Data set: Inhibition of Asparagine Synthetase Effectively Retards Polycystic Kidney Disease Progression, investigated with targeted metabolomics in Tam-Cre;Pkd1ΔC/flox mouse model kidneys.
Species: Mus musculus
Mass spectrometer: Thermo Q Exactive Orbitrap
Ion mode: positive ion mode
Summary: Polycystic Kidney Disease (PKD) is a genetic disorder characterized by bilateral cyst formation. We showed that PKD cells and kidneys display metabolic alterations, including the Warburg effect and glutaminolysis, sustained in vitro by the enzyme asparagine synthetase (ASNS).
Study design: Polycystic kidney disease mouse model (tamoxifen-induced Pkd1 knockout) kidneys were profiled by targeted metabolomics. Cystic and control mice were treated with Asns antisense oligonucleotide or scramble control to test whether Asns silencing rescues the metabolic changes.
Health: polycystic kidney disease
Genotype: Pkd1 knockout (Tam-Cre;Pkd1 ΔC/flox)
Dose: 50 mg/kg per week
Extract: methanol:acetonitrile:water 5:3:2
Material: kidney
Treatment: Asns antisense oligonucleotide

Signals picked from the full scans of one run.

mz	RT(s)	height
170.469	109	2.4e5
276.114	109	1.8e5
134.060	109	1.3e5
584.356	109	1.2e5
608.847	109	1.2e5
633.370	109	1.1e5
314.217	109	7.8e4
270.910	109	5.8e4
200.128	109	4.7e4
652.412	109	6.9e5
357.236	109	5.6e5
340.209	109	5.3e5
348.722	109	4.9e5
318.196	109	4.1e5
359.713	109	3.2e5
696.438	109	3.0e5
270.170	109	2.5e5
326.709	109	2.4e5
337.700	109	2.0e5
329.187	109	2.0e5
195.088	109	1.9e5
304.212	109	1.8e5
657.367	109	1.8e5
672.409	109	1.7e5
650.396	109	1.5e5
258.116	109	1.4e5
635.385	109	1.4e5
652.874	109	1.1e5
212.128	109	1.1e5
218.139	109	9.5e4
243.134	109	9.1e4
159.084	109	6.7e4
151.075	109	4.9e4
260.186	109	1.3e6
401.262	109	6.1e5
379.249	109	5.5e5
392.749	109	5.5e5
362.222	109	4.8e5
384.235	109	4.6e5
370.735	109	4.2e5
225.160	109	4.2e5
381.726	109	4.0e5
406.248	109	3.9e5
414.762	109	3.5e5
403.740	109	3.3e5
275.106	109	1.6e5
216.196	109	1.6e5
740.465	109	1.6e5
373.213	109	1.5e5
189.148	109	1.2e5
231.123	109	1.2e5
239.175	109	1.1e5
478.185	109	1.0e5
799.139	109	9.6e4
221.154	109	5.5e4
220.137	110	1.0e6
215.125	110	6.6e5
423.275	110	6.0e5
445.288	110	5.3e5
467.301	110	3.8e5
425.753	110	3.4e5
489.314	110	3.3e5
203.110	110	3.2e5
436.775	110	2.9e5
428.262	110	2.6e5
458.788	110	2.5e5
472.288	110	2.4e5
171.138	110	2.3e5
434.195	110	1.7e5
491.792	110	1.7e5
878.851	110	1.6e5
446.195	110	1.6e5
939.924	110	1.5e5
193.143	110	1.5e5
229.104	110	1.4e5
155.107	110	1.3e5
271.115	110	1.1e5
372.238	110	9.5e4
157.122	110	8.8e4
181.122	110	8.8e4
891.456	110	8.6e4
201.112	110	8.6e4
760.255	110	8.4e4
383.168	110	8.3e4
302.886	110	7.7e4
357.152	110	1.2e6
344.243	110	5.5e5
413.215	110	5.1e5
272.131	110	4.1e5
373.222	110	3.8e5
99.014	110	2.9e5
511.327	110	2.8e5
170.118	110	2.7e5
352.197	110	2.5e5
555.354	110	2.2e5
533.340	110	2.2e5
149.023	110	2.0e5
210.110	110	2.0e5
459.257	110	1.8e5
822.560	110	1.6e5
